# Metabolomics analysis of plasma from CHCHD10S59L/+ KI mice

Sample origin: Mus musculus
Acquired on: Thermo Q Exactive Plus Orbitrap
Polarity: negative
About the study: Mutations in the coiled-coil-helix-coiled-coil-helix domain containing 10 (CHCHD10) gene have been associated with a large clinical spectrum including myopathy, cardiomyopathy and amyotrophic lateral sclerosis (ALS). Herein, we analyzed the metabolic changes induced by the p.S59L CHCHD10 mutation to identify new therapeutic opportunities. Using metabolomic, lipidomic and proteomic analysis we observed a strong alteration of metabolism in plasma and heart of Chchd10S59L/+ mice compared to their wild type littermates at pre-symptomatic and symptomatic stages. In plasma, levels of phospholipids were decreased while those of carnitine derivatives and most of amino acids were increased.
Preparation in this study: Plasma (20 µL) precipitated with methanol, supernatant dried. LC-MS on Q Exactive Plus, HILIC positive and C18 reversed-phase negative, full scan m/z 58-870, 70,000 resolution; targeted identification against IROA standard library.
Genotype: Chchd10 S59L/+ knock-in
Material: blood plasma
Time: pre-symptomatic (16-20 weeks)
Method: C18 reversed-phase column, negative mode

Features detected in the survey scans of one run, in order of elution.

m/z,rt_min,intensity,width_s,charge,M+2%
354.229,11.77,3.3e5,3,1,-
429.250,11.77,2.9e5,5,1,-
381.193,11.77,2.0e5,3,1,-
249.150,11.77,1.9e5,3,-,-
365.195,11.78,6.0e5,5,-,-
347.146,11.78,4.8e5,3,1,-
415.133,11.78,1.8e5,3,-,-
455.275,11.79,5.5e5,3,1,-
523.262,11.79,2.8e5,4,-,-
377.258,11.79,1.7e5,3,-,-
146.960,11.80,5.8e5,43,-,-
556.327,11.81,4.2e5,4,1,-
455.256,11.81,1.7e5,3,-,-
269.176,11.82,5.6e5,5,1,-
301.202,11.82,2.0e5,4,-,-
313.203,11.83,1.9e5,5,-,-
113.988,11.85,5.2e5,93,-,-
118.926,11.85,2.5e5,2,-,-
281.176,11.86,2.2e5,9,1,-
437.292,11.86,6.4e5,3,1,-
333.208,11.87,4.4e5,5,1,-
340.250,11.87,2.2e5,4,1,-
253.181,11.88,1.7e5,4,-,-
241.181,11.88,8.0e5,5,1,-
355.211,11.88,5.9e5,3,1,-
377.195,11.89,5.9e5,4,1,-
646.299,11.89,4.6e5,9,-,-
423.199,11.89,2.2e5,3,1,-
349.203,11.90,3.6e5,5,-,-
433.183,11.90,6.0e5,3,-,-
311.185,11.90,5.8e5,3,-,-
379.224,11.90,4.3e5,7,1,-
501.170,11.90,2.6e5,3,1,-
379.172,11.91,2.2e5,4,1,-
487.344,11.92,1.9e5,2,1,-
716.302,11.93,2.3e5,4,1,-
132.922,11.93,7.1e5,21,-,-
648.315,11.93,5.7e5,5,1,11
349.239,11.93,5.5e5,4,-,-
342.229,11.93,3.0e5,4,-,-
